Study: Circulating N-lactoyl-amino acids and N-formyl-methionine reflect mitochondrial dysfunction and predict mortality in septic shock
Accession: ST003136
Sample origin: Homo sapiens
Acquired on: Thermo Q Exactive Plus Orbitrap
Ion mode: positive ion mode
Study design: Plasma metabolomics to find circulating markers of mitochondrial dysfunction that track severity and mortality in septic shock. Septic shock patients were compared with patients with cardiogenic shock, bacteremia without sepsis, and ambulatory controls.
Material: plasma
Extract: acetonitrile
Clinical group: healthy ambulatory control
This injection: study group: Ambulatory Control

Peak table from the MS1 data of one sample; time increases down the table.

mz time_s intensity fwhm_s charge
905.593 109 8.8e4 7 -
78.285 109 8.4e4 6 -
840.622 109 7.8e4 6 -
416.336 109 7.2e4 5 -
706.586 109 6.9e4 14 -
75.059 109 6.2e4 5 -
400.342 110 1.2e6 7 1
398.326 110 5.2e5 8 -
673.527 110 4.4e5 8 -
144.102 110 4.2e5 8 -
647.512 110 1.9e5 6 -
627.534 110 1.3e5 6 -
414.321 110 1.1e5 8 -
97.040 110 9.0e4 12 -
315.134 110 7.6e4 18 -
175.034 110 6.9e4 6 -
240.144 110 6.8e4 6 -
173.081 110 6.4e4 7 -
141.102 110 6.0e4 6 -
434.326 110 5.8e4 14 -
506.264 110 4.2e4 5 -
97.076 110 4.1e4 17 -
86.060 111 2.0e5 12 -
490.291 111 1.7e5 7 1
464.283 111 7.8e4 14 -
781.459 111 7.7e4 13 -
85.028 111 7.6e4 12 -
442.161 111 6.7e4 14 -
876.798 111 6.7e4 19 -
488.122 111 6.6e4 13 -
286.127 111 6.2e4 5 -
102.055 111 6.1e4 48 -
872.769 111 5.4e4 11 -
333.075 111 4.6e4 8 -
161.071 111 4.3e4 6 -
192.159 113 4.4e5 11 -
372.311 113 4.2e5 8 1
476.277 113 1.5e5 7 1
392.278 113 1.1e5 12 -
169.097 113 1.0e5 10 -
